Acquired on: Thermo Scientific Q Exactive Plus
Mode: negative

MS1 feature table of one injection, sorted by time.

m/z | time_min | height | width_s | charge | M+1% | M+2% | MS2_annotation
259.1301 | 4.48 | 1.8e6 | 4 | 1 | 11 | - |
89.0245 | 4.49 | 9.9e5 | 19 | - | - | - |
203.0827 | 4.53 | 2.3e7 | 5 | 1 | 12 | 1 |
407.1724 | 4.53 | 1.9e6 | 3 | 1 | 26 | 3 |
251.1137 | 4.54 | 2.1e6 | 4 | 1 | 12 | - |
178.0545 | 4.54 | 1.1e6 | 4 | - | - | - | C6H12NO3S-
89.0245 | 4.56 | 9.8e5 | 8 | - | - | - |
181.0507 | 4.57 | 7.7e7 | 4 | 1 | 10 | 1 |
363.1087 | 4.57 | 4.4e6 | 3 | 1 | 19 | 3 |
135.0452 | 4.57 | 1.4e6 | 4 | 1 | 7 | - |
163.0402 | 4.57 | 1.3e6 | 4 | 1 | 8 | - |
227.1403 | 4.59 | 3.0e6 | 11 | 1 | 12 | - |
259.1301 | 4.71 | 1.7e6 | 3 | 1 | 11 | 1 |
190.0546 | 4.75 | 1.8e6 | 4 | 1 | 7 | 5 | N-acetyl-dl-methionine, C7H13NO3S [M-H]-
129.0558 | 4.83 | 3.3e6 | 9 | - | - | - |
232.1193 | 4.87 | 1.3e6 | 3 | 1 | 11 | 1 |
129.0558 | 4.98 | 1.0e7 | 6 | 1 | 6 | 1 |
175.0613 | 5.07 | 7.4e6 | 4 | 1 | 7 | 1 |
295.1401 | 5.13 | 2.1e6 | 3 | 1 | 13 | 2 |
405.2245 | 5.29 | 2.3e6 | 12 | 1 | 19 | 3 |
327.1202 | 5.43 | 2.9e6 | 3 | 1 | 15 | 2 |
261.0884 | 5.48 | 4.5e6 | 3 | 1 | 14 | 1 |
129.0559 | 5.50 | 1.1e7 | 6 | 1 | 7 | 1 |
131.0714 | 5.53 | 6.5e6 | 4 | 1 | 7 | 1 |
339.1663 | 5.59 | 2.0e6 | 3 | 1 | 16 | 2 |
268.1353 | 5.60 | 3.4e6 | 4 | 1 | 13 | 1 |
165.0195 | 5.63 | 3.0e6 | 10 | 1 | 15 | - |
635.4125 | 5.65 | 2.7e6 | 3 | 1 | 35 | 8 |
165.0194 | 5.68 | 1.1e7 | 3 | 1 | 9 | 1 |
305.0703 | 5.68 | 7.6e6 | 3 | 1 | 13 | 4 | C12H17O7S-
121.0296 | 5.68 | 1.9e6 | 4 | 1 | 7 | - |
301.1772 | 5.68 | 1.1e6 | 3 | 1 | 15 | 2 |
229.0985 | 5.71 | 1.6e6 | 4 | 1 | 14 | 1 |
344.1831 | 5.81 | 1.0e6 | 3 | 1 | 15 | 2 |
204.0703 | 5.94 | 1.1e6 | 4 | 1 | 8 | 4 |
131.0715 | 5.95 | 4.7e6 | 4 | - | - | - |
383.1927 | 5.97 | 1.8e6 | 3 | 1 | 19 | 3 |
131.0714 | 5.99 | 7.3e6 | 2 | - | - | - |
285.1710 | 6.00 | 2.7e6 | 3 | 1 | 16 | 1 |
121.0296 | 6.13 | 3.2e6 | 6 | 1 | 7 | - |
